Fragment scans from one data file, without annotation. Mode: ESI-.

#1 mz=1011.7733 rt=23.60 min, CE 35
m/z (Th)  rel_int
311.2228  360
312.2265  37
685.5277  999
686.5309  255
952.6985  23

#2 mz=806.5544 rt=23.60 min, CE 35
m/z (Th)  rel_int
249.2232  97
255.2338  21
293.2127  34
311.2233  999
312.2267  103
480.3093  179
481.3127  23
744.5469  64
745.5502  576
746.5551  95
746.5602  24

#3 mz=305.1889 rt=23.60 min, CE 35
m/z (Th)  rel_int
109.0293  150
126.9048  184
193.0867  659
221.0815  318
245.0817  659
246.0894  661
247.0973  999
248.1006  103
260.2475  96
261.1495  186
261.1859  104
261.2221  147
269.2120  220
287.1286  360

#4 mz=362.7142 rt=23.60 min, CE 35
m/z (Th)  rel_int
249.1129  107
255.2329  23
276.1601  67
295.1547  999
295.2274  154
316.8695  29
317.2096  78
318.9795  90
319.2280  32
319.2637  35
344.8644  189
345.2434  35
345.8655  22
362.7139  131

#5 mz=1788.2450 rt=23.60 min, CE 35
m/z (Th)  rel_int
506.3245  49
566.3453  62
567.3491  21
685.5276  999
686.5311  518
687.5349  36
745.5487  414
746.5522  255
747.5561  24
1206.8748 80
1207.8785 108
1266.8972 30
1267.8979 90

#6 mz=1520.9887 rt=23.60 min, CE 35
m/z (Th)  rel_int
478.2933  353
479.2970  44
999.6398  999
1000.6433 378

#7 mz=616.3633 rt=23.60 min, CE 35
m/z (Th)  rel_int
356.1764  21
439.3431  46
440.2475  54
440.3460  21
479.2970  25
480.3003  28
547.2835  56
548.2023  96
548.2868  69
556.3404  999
557.3437  161
570.3467  138
571.3502  31

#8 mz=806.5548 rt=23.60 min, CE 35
m/z (Th)  rel_int
249.2233  113
255.2339  23
293.2130  36
311.2235  999
312.2270  111
480.3097  177
481.3136  27
745.5564  124
746.5611  71

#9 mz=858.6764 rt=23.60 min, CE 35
m/z (Th)  rel_int
797.5849  117
797.6530  580
798.5888  424
798.6570  999
799.5972  67
799.6671  852

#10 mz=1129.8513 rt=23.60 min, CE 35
m/z (Th)  rel_int
685.5275  999
686.5311  224
1070.7773 54

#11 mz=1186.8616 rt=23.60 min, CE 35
m/z (Th)  rel_int
742.5376  999
743.5413  299
1127.7874 87
1128.7917 44

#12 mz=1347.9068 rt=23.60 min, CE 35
m/z (Th)  rel_int
506.3248  296
530.3247  471
566.3452  277
590.3456  400
742.5377  632
743.5412  179
766.5365  567
802.5589  595
826.5575  498
1287.8846 439
1288.8898 277
1323.9073 999
1324.9091 790
1325.9127 353

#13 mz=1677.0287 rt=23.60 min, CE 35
m/z (Th)  rel_int
506.3244  532
566.3455  462
574.3117  156
634.3328  999
635.3361  217
1027.6708 180
1028.6757 79
1155.6768 242
1156.6807 159
1499.9286 218
1500.9326 182
1609.0387 517
1610.0433 642
1618.0079 129

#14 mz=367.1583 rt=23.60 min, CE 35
m/z (Th)  rel_int
177.0917  999
178.0950  60
305.2493  32
323.2589  25
349.2028  45
349.2387  38

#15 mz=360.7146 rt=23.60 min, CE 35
m/z (Th)  rel_int
265.1447  87
293.1790  112
298.2259  159
299.2383  345
316.2365  147
317.1758  448
317.2133  203
317.2486  999
317.2818  150
342.2153  246
343.1934  78
343.2278  674
343.9622  85
360.7142  261

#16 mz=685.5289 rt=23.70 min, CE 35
m/z (Th)  rel_int
255.2333  45
429.2887  54
447.2992  771
448.3025  54
596.4442  293
597.4470  29
614.4548  999
615.4584  136
640.4698  39
685.5290  974

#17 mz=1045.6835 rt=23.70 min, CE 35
m/z (Th)  rel_int
436.2834  129
464.3144  938
465.3178  120
506.3249  984
507.3284  136
523.3636  45
524.2685  25
524.3351  692
525.3394  85
566.3458  999
567.3493  153
685.5285  32
686.5308  31
985.6607  237

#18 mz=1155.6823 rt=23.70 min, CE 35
m/z (Th)  rel_int
506.3259  295
507.3286  27
566.3467  308
567.3495  33
574.3129  48
633.4019  43
634.3340  999
635.3370  131
1095.6611 22
1109.6633 54

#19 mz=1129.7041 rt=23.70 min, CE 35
m/z (Th)  rel_int
480.3093  32
506.3246  213
507.3279  36
549.2827  129
608.3561  999
609.3593  184
1039.6411 21
1070.6315 54

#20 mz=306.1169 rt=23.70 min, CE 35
m/z (Th)  rel_int
248.0748  999
249.0782  97
288.1061  39

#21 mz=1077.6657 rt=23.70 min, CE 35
m/z (Th)  rel_int
506.3251  999
507.3285  161
556.3171  762
557.3210  124
557.4573  27
1027.6718 188
1028.6736 77

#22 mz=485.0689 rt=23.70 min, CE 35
m/z (Th)  rel_int
309.0066  60
367.0282  28
387.0345  999
388.0351  166
469.0372  48

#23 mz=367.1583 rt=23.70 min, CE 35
m/z (Th)  rel_int
177.0922  313
287.2381  205
295.2277  103
305.2483  758
306.2518  138
321.2436  141
322.2459  90
323.2223  110
323.2587  472
323.2950  71
324.2624  78
349.2380  999
349.2742  153
350.2414  141

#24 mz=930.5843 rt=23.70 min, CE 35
m/z (Th)  rel_int
407.2201  23
409.2356  999
410.2388  88
870.5095  23

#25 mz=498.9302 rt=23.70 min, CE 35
m/z (Th)  rel_int
168.9896  38
229.9478  17
238.0775  149
329.2332  21
330.2365  18
339.2904  17
383.2803  16
418.9729  105
437.3816  35
455.3727  28
463.3410  24
480.3396  54
481.3512  314
498.9293  999

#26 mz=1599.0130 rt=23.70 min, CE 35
m/z (Th)  rel_int
506.3245  999
507.3281  149
556.3168  579
557.3203  100
1027.6726 218
1028.6716 40
1077.6637 118
1078.6676 63

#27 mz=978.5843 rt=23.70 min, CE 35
m/z (Th)  rel_int
457.2356  999
458.2387  121
498.2888  88
685.5281  69
686.5312  38

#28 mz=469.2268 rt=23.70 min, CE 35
m/z (Th)  rel_int
269.2493  120
270.2527  149
271.2555  194
332.2676  154
401.1929  297
422.2394  130
424.3510  302
425.3275  227
425.3623  171
426.2074  700
433.3315  157
450.3302  293
451.3066  280
451.3424  999

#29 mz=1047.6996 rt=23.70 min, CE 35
m/z (Th)  rel_int
464.3149  288
465.3182  283
466.3297  518
506.3254  999
507.3283  383
508.3311  83
524.3359  184
525.3394  216
526.3502  389
566.3464  988
567.3493  396
568.3519  104
986.6657  95
987.6748  217

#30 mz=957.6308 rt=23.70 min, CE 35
m/z (Th)  rel_int
436.2836  999
437.2871  151
478.2940  63

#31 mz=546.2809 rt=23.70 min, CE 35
m/z (Th)  rel_int
236.9481  31
281.2479  22
478.2934  999
479.2967  160
527.3376  28

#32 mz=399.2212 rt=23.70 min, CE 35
m/z (Th)  rel_int
255.1603  999
256.1636  94
257.1759  870
258.1794  80
318.2077  40
319.2111  25
380.2535  28
381.2642  41
381.3013  24

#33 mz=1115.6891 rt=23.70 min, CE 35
m/z (Th)  rel_int
480.3099  43
506.3256  345
507.2237  31
507.3283  81
535.2684  110
591.3904  86
592.3937  231
593.3971  170
593.4775  156
594.3415  999
594.4038  55
595.3458  181
634.3338  38
1056.6146 113

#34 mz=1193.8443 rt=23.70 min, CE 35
m/z (Th)  rel_int
435.3108  35
436.2828  999
437.2865  145

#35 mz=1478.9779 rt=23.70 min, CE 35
m/z (Th)  rel_int
436.2831  300
437.2863  28
478.2926  70
722.5110  28
957.6291  999
958.6326  382
999.6403  102
1000.6444 39

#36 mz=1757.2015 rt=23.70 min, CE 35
m/z (Th)  rel_int
999.6400  522
1000.6437 373
1001.6451 25
1235.8539 879
1236.8573 999
1237.8608 91

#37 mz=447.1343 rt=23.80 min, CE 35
m/z (Th)  rel_int
149.0013  559
158.9257  227
179.0118  177
240.9674  103
267.1157  98
347.0819  437
403.3579  134
417.1236  999
418.1271  146
429.3007  221
429.3370  105
431.1025  122
432.1102  193
447.1342  897

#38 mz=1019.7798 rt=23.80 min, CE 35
m/z (Th)  rel_int
685.5286  999
686.5309  202
960.7052  36

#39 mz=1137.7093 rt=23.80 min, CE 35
m/z (Th)  rel_int
331.2648  81
436.2834  177
437.2881  27
506.3249  612
507.3287  87
556.3404  999
557.3436  157
566.3458  579
567.3495  98
616.3613  866
617.3643  171
877.5314  24
1077.6868 277
1078.6910 72

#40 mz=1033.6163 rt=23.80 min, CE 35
m/z (Th)  rel_int
432.3126  317
433.3161  48
512.2691  999
513.2724  172

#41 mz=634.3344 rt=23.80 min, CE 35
m/z (Th)  rel_int
281.2497  280
378.3746  137
457.2825  172
458.2951  999
459.2987  154
498.2893  582
499.1320  219
506.3252  362
566.2773  160
566.3458  350
567.1191  647
574.3095  480
575.2988  646
604.6034  152

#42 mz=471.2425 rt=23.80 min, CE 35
m/z (Th)  rel_int
351.1635  529
373.2751  145
391.2861  163
403.1732  162
403.2857  136
426.2060  148
426.3316  331
427.2127  163
427.2845  467
427.3218  455
427.3568  235
452.3459  282
453.2630  138
453.3587  999

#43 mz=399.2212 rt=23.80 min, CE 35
m/z (Th)  rel_int
175.0765  116
296.2312  68
301.2174  999
302.2206  147
319.2282  115
337.3112  367
338.3146  59
355.1941  71
355.2282  53
355.3215  326
380.2540  191
380.2868  184
381.2629  86
381.3012  246

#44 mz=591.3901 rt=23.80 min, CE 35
m/z (Th)  rel_int
295.2279  50
297.2439  51
313.2386  166
415.3582  270
416.3615  85
511.4522  56
532.3403  99
555.4415  112
556.4446  45
573.3789  252
573.4520  999
574.3822  89
574.4554  336
575.4669  112

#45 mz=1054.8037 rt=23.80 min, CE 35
m/z (Th)  rel_int
297.2428  23
742.5376  999
743.5416  279
995.7295  41

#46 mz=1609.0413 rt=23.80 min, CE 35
m/z (Th)  rel_int
506.3245  999
507.3279  142
566.3454  903
567.3490  154
1027.6705 158
1028.6757 60
1087.6879 148
1088.6907 73

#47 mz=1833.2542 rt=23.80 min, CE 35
m/z (Th)  rel_int
554.3454  120
566.3453  145
567.3488  74
742.5376  571
743.5412  298
802.5585  266
803.5625  247
1076.7885 999
1077.7917 432
1252.8876 85
1264.8876 87
1324.9097 79
1500.0970 128
1501.1038 101

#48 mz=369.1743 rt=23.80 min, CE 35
m/z (Th)  rel_int
235.9261  156
308.2673  227
309.2788  233
311.2588  861
325.2739  203
327.1956  203
327.2335  780
327.2697  275
327.2901  199
337.2743  355
352.2568  471
353.2116  162
353.2696  999
353.3059  498

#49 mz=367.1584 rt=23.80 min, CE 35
m/z (Th)  rel_int
218.1546  464
274.2178  249
287.2380  287
295.2275  306
305.2120  171
305.2483  999
321.2437  179
322.2459  158
323.2229  223
323.2589  588
323.2942  131
349.2015  481
349.2378  780
349.2750  141

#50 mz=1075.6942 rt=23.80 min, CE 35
m/z (Th)  rel_int
494.3255  934
495.3288  118
506.3254  999
507.3286  130
554.3464  929
555.3498  138
566.3463  980
567.3497  146
1015.6717 321
1016.6764 88

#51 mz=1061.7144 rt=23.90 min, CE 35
m/z (Th)  rel_int
403.2618  50
490.3302  35
491.3338  27
492.3455  999
493.3490  172
494.3247  923
495.3281  172
552.3656  620
553.3702  122
554.3457  922
555.3490  179
685.5288  38
1001.6919 248
1002.6955 42

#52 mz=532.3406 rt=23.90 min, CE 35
m/z (Th)  rel_int
224.0695  25
307.2641  999
308.2675  143

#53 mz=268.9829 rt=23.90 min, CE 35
m/z (Th)  rel_int
118.9925  999
189.0919  71
225.1853  38
225.2221  43
251.2015  87

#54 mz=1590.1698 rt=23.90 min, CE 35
m/z (Th)  rel_int
742.5378  907
743.5418  337
771.6363  260
772.5819  999
772.6436  90
773.5858  385
773.6495  52
802.5588  954
803.5622  393
831.6585  113
832.6025  985
833.6081  467
1530.1475 611
1531.1497 786

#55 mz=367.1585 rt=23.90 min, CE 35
m/z (Th)  rel_int
145.0864  159
177.0915  82
184.9837  294
200.9541  999
239.1650  62
274.2170  56
295.2273  103
298.2462  214
299.9193  66
305.2486  114
323.2589  243
323.2954  96
349.2384  145
349.2742  227

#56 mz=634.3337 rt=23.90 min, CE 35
m/z (Th)  rel_int
255.2333  199
319.2282  47
435.2518  71
455.2197  47
458.2945  999
459.2980  193
480.3093  263
481.3140  48
506.3246  43
566.3456  168
574.3116  257
575.2986  369
576.3015  76
602.3465  105

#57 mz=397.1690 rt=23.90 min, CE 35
m/z (Th)  rel_int
323.2587  127
328.9032  561
335.2952  189
352.2930  136
353.1786  344
353.2688  147
353.3055  349
367.1795  175
369.1950  629
378.2725  120
379.1576  350
379.2850  999
379.3206  130
380.2882  135

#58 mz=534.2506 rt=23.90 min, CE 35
m/z (Th)  rel_int
308.2679  76
414.3013  999
415.3046  188
437.2366  693
438.2398  128
488.2451  73
490.2606  654
491.2640  111
499.3796  83
515.3739  207
515.4445  64
516.2396  281
516.3768  86
517.3894  519

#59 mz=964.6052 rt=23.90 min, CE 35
m/z (Th)  rel_int
457.2356  999
458.2388  175
462.2984  22

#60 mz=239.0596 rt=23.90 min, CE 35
m/z (Th)  rel_int
96.9599   51
159.0811  31
195.9130  28
223.0281  999
224.0280  119
